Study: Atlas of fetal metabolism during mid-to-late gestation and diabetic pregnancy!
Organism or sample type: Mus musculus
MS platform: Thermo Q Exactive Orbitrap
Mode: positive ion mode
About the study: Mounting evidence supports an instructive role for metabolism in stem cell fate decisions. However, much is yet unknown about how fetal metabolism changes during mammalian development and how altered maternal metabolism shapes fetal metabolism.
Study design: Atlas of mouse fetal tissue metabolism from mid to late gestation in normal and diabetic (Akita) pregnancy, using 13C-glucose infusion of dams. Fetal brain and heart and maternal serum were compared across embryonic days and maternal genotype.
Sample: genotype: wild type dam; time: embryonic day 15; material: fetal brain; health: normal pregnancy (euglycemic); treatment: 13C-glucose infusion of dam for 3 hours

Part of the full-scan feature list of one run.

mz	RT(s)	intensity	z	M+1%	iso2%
522.986	660	3.3e4	-	-	-
505.973	660	2.7e4	-	-	-
243.136	660	2.2e4	-	-	-
527.032	660	2.0e4	-	-	-
507.960	660	1.6e4	-	-	-
112.051	660	1.0e4	-	-	-
329.012	660	9.6e3	-	-	-
253.179	660	9.1e3	-	-	-
404.024	660	9.1e3	-	-	-
178.986	660	7.8e3	-	-	-
314.178	660	6.5e3	-	-	-
306.074	663	1.4e5	1	10	-
328.074	663	8.7e4	-	-	-
298.186	663	5.3e4	-	-	-
372.034	663	3.6e4	-	-	-
175.144	663	3.0e4	-	-	-
527.939	663	2.5e4	-	-	-
190.156	663	1.8e4	-	-	-
103.087	663	1.7e4	-	-	-
340.061	663	1.6e4	-	-	-
603.935	663	1.6e4	-	-	-
384.966	663	1.4e4	-	-	-
189.148	663	9.8e3	-	-	-
225.122	663	8.9e3	-	-	-
146.117	663	8.9e3	-	-	-
369.004	663	8.1e3	-	-	-
144.138	663	7.9e3	-	-	-
212.178	667	3.3e4	-	-	-
263.086	667	1.7e4	-	-	-
402.225	667	1.3e4	-	-	-
170.128	667	7.4e3	-	-	-
211.169	667	7.4e3	-	-	-
344.183	670	8.6e4	1	18	-
112.087	670	8.4e4	-	-	-
464.079	670	3.0e4	-	-	-
133.056	670	2.1e4	-	-	-
714.641	670	1.7e4	-	-	-
133.138	670	1.5e4	-	-	-
70.066	670	1.2e4	-	-	-
260.010	670	8.0e3	-	-	-
204.086	670	7.9e3	-	-	-
338.340	670	7.3e3	-	-	-
250.179	670	7.1e3	-	-	-
354.283	670	7.1e3	-	-	-
155.079	674	5.8e4	-	-	-
424.100	674	5.5e4	-	-	-
134.094	674	2.5e4	-	-	-
163.107	674	2.4e4	-	-	-
177.060	674	2.0e4	-	-	-
387.138	674	1.5e4	-	-	-
400.146	674	8.6e3	-	-	-
177.086	674	8.5e3	-	-	-
185.990	674	7.5e3	-	-	-
206.055	674	7.2e3	-	-	-
246.242	674	6.1e3	-	-	-
133.092	677	2.8e4	-	-	-
195.058	677	1.1e4	-	-	-
618.196	677	8.8e3	-	-	-
133.114	680	2.0e4	-	-	-
214.646	680	1.2e4	-	-	-
332.052	680	1.1e4	-	-	-
142.948	684	7.8e4	-	-	-
100.112	684	7.7e4	-	-	-
203.006	684	4.0e4	-	-	-
239.931	684	1.1e4	-	-	-
369.248	687	1.6e5	1	18	-
212.103	687	4.6e4	-	-	-
201.972	687	1.9e4	-	-	-
158.922	687	1.1e4	-	-	-
217.949	691	1.7e4	-	-	-
262.906	691	8.7e3	-	-	-
240.924	691	8.4e3	-	-	-
189.123	691	6.5e3	-	-	-
598.066	695	1.1e5	1	28	-
185.128	695	5.2e4	2	13	-
179.128	695	4.9e4	-	-	-
358.028	695	4.0e4	-	-	-
603.022	695	3.4e4	-	-	-
406.144	695	1.1e4	-	-	-
422.034	695	1.0e4	-	-	-
104.099	695	6.0e3	-	-	-
357.248	698	1.8e5	1	18	-
499.078	698	2.4e4	-	-	-
405.008	698	2.1e4	-	-	-
218.983	698	2.0e4	-	-	-
104.074	698	7.5e3	-	-	-
184.133	698	6.4e3	-	-	-
108.081	698	6.0e3	-	-	-
563.975	702	7.0e4	1	22	16
212.060	702	5.9e4	-	-	-
562.992	702	4.2e4	-	-	-
586.992	702	3.7e4	1	30	-
144.101	702	2.7e4	-	-	-
545.962	702	1.7e4	-	-	-
643.940	702	1.6e4	-	-	-
161.134	702	1.6e4	-	-	-
161.182	702	1.3e4	-	-	-
164.128	702	1.2e4	-	-	-
281.086	702	1.1e4	-	-	-
665.923	702	1.0e4	-	-	-
